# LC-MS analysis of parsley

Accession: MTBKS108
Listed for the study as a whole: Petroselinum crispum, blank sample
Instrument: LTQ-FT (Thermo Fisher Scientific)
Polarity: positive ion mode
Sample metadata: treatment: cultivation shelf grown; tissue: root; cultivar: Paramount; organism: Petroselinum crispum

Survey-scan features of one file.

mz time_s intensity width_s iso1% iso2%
518.8345 2698 1.5e4 43 - -
689.1914 2702 1.3e5 25 - -
768.2548 2702 1.2e5 25 34 -
413.1073 2702 1.1e5 25 - -
993.2228 2702 1.1e5 16 - -
430.1340 2702 1.1e5 28 16 -
461.0923 2702 1.0e5 20 - -
761.1217 2702 9.8e4 20 - -
1430.4296 2702 9.4e4 16 - -
836.2447 2702 9.0e4 20 - -
760.1123 2702 6.6e4 20 - -
748.2267 2702 6.6e4 20 - -
875.3123 2702 6.3e4 21 - -
752.2600 2702 6.2e4 16 - -
425.0921 2702 4.9e4 31 - -
1119.3064 2702 4.7e4 16 - -
929.2697 2702 4.4e4 16 - -
373.0774 2702 4.2e4 20 - -
731.1597 2702 4.1e4 30 41 -
678.2269 2702 3.8e4 16 - -
443.0828 2702 2.9e4 16 - -
307.1019 2706 1.2e5 23 - -
1194.3772 2706 4.3e4 16 - -
785.2659 2706 3.8e4 23 49 -
441.1408 2706 3.0e4 20 - -
594.1804 2706 2.3e4 49 - -
568.2619 2706 1.5e4 26 - -
575.2689 2710 5.2e4 19 - -
651.1515 2710 4.6e4 23 - -
436.2172 2710 4.2e4 28 - -
482.2575 2714 3.7e4 13 - -
379.1423 2714 3.0e4 13 - -
1271.3501 2717 1.3e5 19 78 -
598.2487 2717 1.3e5 19 35 -
624.2289 2717 6.8e4 19 - -
533.2039 2719 4.5e4 39 - -
518.4611 2719 3.9e4 27 - -
419.1913 2719 3.7e4 14 - -
964.8244 2722 6.7e4 27 - -
581.2225 2722 5.5e4 18 - -
1129.6826 2722 4.0e4 30 - -
1125.8616 2722 3.7e4 27 - -
385.1488 2722 3.2e4 14 - -
615.7958 2722 2.5e4 46 - -
1128.7035 2722 2.3e4 24 - -
1411.8826 2725 1.4e5 21 98 -
565.0272 2725 8.4e4 24 - -
519.2135 2725 5.6e4 37 - -
962.2505 2725 5.6e4 27 - -
113.0338 2725 4.1e4 21 - -
1127.6371 2725 3.5e4 35 - -
1120.6005 2725 3.3e4 49 - -
966.1189 2725 2.9e4 25 - -
518.8374 2725 2.4e4 30 - -
564.8591 2725 2.2e4 27 - -
514.1869 2728 1.1e5 18 - -
562.9533 2728 6.3e4 37 - -
562.0718 2728 5.2e4 55 - -
1120.6190 2728 4.8e4 24 - -
677.0221 2728 4.6e4 37 - -
433.1143 2728 4.6e4 27 - -
481.1350 2728 4.2e4 43 - -
673.2205 2728 4.2e4 41 - -
563.8409 2728 4.1e4 30 - -
564.9201 2728 3.2e4 27 - -
565.4823 2728 3.1e4 19 - -
839.1621 2728 3.0e4 22 - -
610.5618 2728 2.9e4 57 - -
565.3063 2731 7.1e4 27 - -
565.0018 2731 6.6e4 27 61 -
561.1949 2731 4.8e4 33 - -
1156.2593 2731 2.9e4 19 - -
564.8908 2731 2.7e4 27 - -
564.4899 2731 1.9e4 30 - -
612.6468 2735 4.9e4 53 - -
959.6796 2735 4.4e4 30 - -
565.3921 2735 3.4e4 15 - -
565.5387 2735 1.5e4 32 - -
681.1661 2741 9.0e4 14 - -
664.0727 2744 4.7e4 14 - -
434.2008 2744 4.0e4 18 - -
993.2880 2746 1.6e5 23 46 -
581.2236 2746 6.0e4 15 - -
385.1489 2746 4.9e4 12 - -
355.1175 2746 4.4e4 18 - -
411.1282 2746 4.2e4 20 - -
517.1690 2746 2.2e4 15 - -
783.1915 2749 4.0e4 14 - -
630.2372 2749 3.4e4 15 - -
613.2132 2749 3.2e4 14 - -
611.2345 2749 2.7e4 25 - -
503.1905 2753 4.1e4 14 - -
771.2848 2753 3.0e4 23 - -
459.1492 2762 1.7e5 23 24 -
514.1855 2762 9.6e4 19 28 -
693.2774 2762 5.5e4 20 - -
1023.2917 2762 4.4e4 20 - -
441.1387 2762 2.0e4 16 - -
612.2480 2765 5.8e4 18 - -
1053.3118 2765 5.3e4 15 - -
722.3229 2769 7.5e4 14 39 -
573.2531 2769 7.1e4 18 34 -
425.0927 2769 4.1e4 33 - -
591.1716 2769 2.4e4 14 - -
453.1391 2772 4.3e4 18 - -
867.3046 2772 2.2e4 22 - -
589.1881 2772 1.8e4 39 - -
540.1940 2775 8.2e4 18 - -
584.2620 2775 4.1e4 13 - -
831.2685 2775 3.9e4 14 - -
620.2201 2775 2.4e4 18 - -
786.3308 2775 1.4e4 14 - -
667.1491 2780 1.5e5 16 - -
328.1211 2780 4.5e4 13 - -
813.2075 2783 7.3e4 16 - -
641.2228 2783 6.0e4 22 - -
508.2384 2783 5.1e4 13 - -
473.2012 2783 3.8e4 23 - -
739.2580 2785 5.4e4 11 - -
291.0981 2785 5.1e4 25 - -
1253.3846 2785 4.0e4 22 - -
849.2879 2785 2.4e4 34 - -
727.1995 2788 5.0e4 22 - -
685.2123 2788 4.0e4 22 - -
436.1645 2788 3.8e4 41 - -
732.2843 2788 3.4e4 13 72 -
759.2095 2788 3.3e4 13 - -
703.2187 2788 2.8e4 13 - -
595.3337 2788 1.7e4 36 - -
623.2124 2791 1.4e5 19 39 -
635.2135 2791 9.0e4 19 29 -
711.2276 2791 6.6e4 40 - -
1265.3918 2791 6.2e4 15 - -
313.0918 2791 5.6e4 22 - -
734.3011 2791 3.3e4 25 - -
959.6765 2791 2.9e4 33 - -
1120.6074 2791 2.8e4 21 - -
675.7508 2791 2.5e4 39 - -
323.1270 2791 2.4e4 15 - -
384.6127 2791 2.2e4 22 - -
688.2402 2791 2.1e4 15 - -
483.7235 2791 1.9e4 28 - -
594.9643 2791 1.6e4 17 - -
563.8371 2794 2.0e4 64 - -
615.7925 2794 1.4e4 41 - -
750.2021 2797 3.3e4 27 - -
249.2059 2797 3.1e4 525 - -
608.1612 2797 1.2e4 22 - -
498.2541 2802 1.6e5 15 22 -
357.1327 2802 1.0e5 19 - -
481.2278 2802 9.7e4 16 - -
339.0921 2802 5.6e4 31 - -
520.1910 2802 4.1e4 15 - -
632.2505 2802 3.5e4 28 - -
510.2543 2806 3.6e4 19 - -
849.2973 2806 2.9e4 44 - -
1245.3161 2809 6.4e4 19 - -
657.2169 2809 4.4e4 41 - -
1215.3041 2813 7.1e4 20 62 -
746.1006 2813 6.6e4 20 - -
552.1630 2813 5.2e4 17 - -
584.2652 2813 5.2e4 13 - -
651.0256 2813 3.7e4 16 - -
692.2562 2813 2.3e4 37 - -
518.4653 2813 2.2e4 24 - -
745.0953 2816 5.3e4 20 - -
491.2218 2816 4.4e4 13 - -
670.1318 2816 2.4e4 13 - -
535.1825 2816 1.4e4 28 - -
651.4719 2816 1.2e4 13 - -
1193.3209 2819 1.8e5 12 50 -
468.2059 2819 2.4e4 25 - -
650.8797 2819 1.7e4 24 - -
651.4335 2819 1.5e4 12 - -
666.2227 2822 1.5e5 21 30 -
560.1975 2822 1.1e5 21 - -
596.2083 2822 6.5e4 14 - -
425.0923 2822 6.0e4 21 - -
612.2275 2822 5.5e4 18 - -
815.2745 2825 1.7e5 30 47 -
451.0871 2825 6.6e4 18 - -
965.3040 2825 5.9e4 16 - -
697.2479 2825 2.5e4 17 - -
537.2122 2825 1.9e4 59 - -
476.1763 2830 1.4e5 24 27 -
555.2220 2830 1.4e5 20 31 -
356.6641 2830 5.2e4 17 - -
590.2579 2830 4.7e4 20 - -
661.2689 2834 7.0e4 27 - -
688.2435 2834 3.5e4 17 44 -
631.1872 2834 3.4e4 29 - -
526.2562 2834 2.4e4 21 - -
313.0913 2834 2.0e4 27 - -
434.2016 2838 1.5e5 16 - -
979.3236 2838 1.3e5 30 43 -
341.1379 2838 6.7e4 25 16 -
399.1654 2838 6.7e4 16 - -
436.1634 2838 5.3e4 25 - -
501.1982 2838 4.1e4 16 - -
1083.2626 2843 1.1e5 24 52 -
